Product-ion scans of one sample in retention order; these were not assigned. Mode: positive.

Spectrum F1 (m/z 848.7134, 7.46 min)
m/z (Th)	117.091	175.134	283.264	284.267	285.270	311.295	312.298	807.984	848.719
Rel. Int.	22	20	1000	233	39	1000	170	28	621

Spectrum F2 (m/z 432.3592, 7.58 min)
m/z (Th)	98.985	116.995	151.076	152.084	164.084	189.090	191.107	192.110	414.351	430.377	432.358
Rel. Int.	1000	111	24	22	71	30	238	25	22	36	71

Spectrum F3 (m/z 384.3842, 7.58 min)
m/z (Th)	83.084	107.087	113.124	127.111	133.061	146.057	160.076	191.180	235.242	305.322	366.362	367.357	368.363	369.732	371.313	382.323	384.382
Rel. Int.	123	111	54	93	90	105	108	102	144	87	123	162	72	57	78	117	1000

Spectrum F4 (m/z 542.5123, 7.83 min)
m/z (Th)	95.085	97.100	107.084	121.100	128.110	142.025	226.249	240.269	252.268	253.215	253.276	270.281	271.279	284.295	288.288	506.491	507.495	522.488	524.505	525.506	526.515	542.517
Rel. Int.	25	30	27	25	27	96	39	28	191	29	47	328	63	26	85	162	45	33	1000	277	34	385

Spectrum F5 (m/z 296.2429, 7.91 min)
m/z (Th)	109.059	127.048	135.089	140.057	142.077	175.092	177.165	252.069	256.122	262.022	296.240
Rel. Int.	55	183	72	85	51	62	66	74	38	28	1000

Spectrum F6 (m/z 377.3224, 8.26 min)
m/z (Th)	81.070	83.086	95.086	115.055	125.136	128.063	144.091	155.087	157.105	167.094	169.102	183.118	197.133	199.152	237.166	241.186	251.181	252.189	293.225	307.239	357.276	377.325
Rel. Int.	244	244	191	235	186	145	244	232	313	214	171	368	258	142	272	142	281	342	249	197	299	1000

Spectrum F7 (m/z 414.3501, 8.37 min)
m/z (Th)	81.069	95.087	107.049	109.102	122.074	123.083	123.122	137.061	150.068	151.076	152.082	158.079	163.116	171.116	175.075	177.096	191.109	205.123	339.265	412.365	412.408	414.351
Rel. Int.	16	34	29	17	24	50	19	17	75	647	47	24	19	16	24	46	89	57	16	36	22	1000

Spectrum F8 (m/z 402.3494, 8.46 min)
m/z (Th)	79.058	91.055	107.051	108.057	109.063	121.066	123.045	124.055	136.052	137.060	138.068	149.061	149.098	150.068	162.068	163.074	164.081	177.091	178.095	191.107	400.368	402.350
Rel. Int.	9	11	10	13	23	36	19	14	129	429	75	17	21	40	9	20	17	219	26	39	26	1000

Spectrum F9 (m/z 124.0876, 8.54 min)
m/z (Th)	123.093	123.914	124.088	124.196	124.268	124.330
Rel. Int.	149	116	1000	62	54	165

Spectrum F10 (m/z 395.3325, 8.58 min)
m/z (Th)	79.054	97.064	105.068	109.065	119.090	125.136	134.102	145.104	147.116	157.101	159.125	209.137	211.149	233.226	241.196	250.177	251.179	265.196	269.186	393.217	393.317	395.328
Rel. Int.	64	41	33	47	30	81	31	76	35	75	52	56	62	33	37	46	47	35	53	54	71	1000

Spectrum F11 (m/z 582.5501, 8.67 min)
m/z (Th)	81.071	95.088	109.102	240.271	252.270	262.256	267.235	268.299	270.280	280.303	284.255	298.312	299.318	524.504	525.512	546.528	547.522	564.536	565.540	566.547	567.555	582.546
Rel. Int.	73	79	39	33	53	35	131	62	68	138	87	160	38	279	84	41	35	1000	361	118	36	246

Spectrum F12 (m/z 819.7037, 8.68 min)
m/z (Th)	83.050	97.067	98.985	109.066	116.995	267.174	268.178	283.270	367.333	385.348	386.351	387.352	435.362	436.365
Rel. Int.	22	113	894	122	55	111	25	20	39	1000	276	37	221	64

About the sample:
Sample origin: Homo sapiens
Instrument: maXis
Run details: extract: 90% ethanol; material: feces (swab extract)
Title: AMG 500 09202016
Accession: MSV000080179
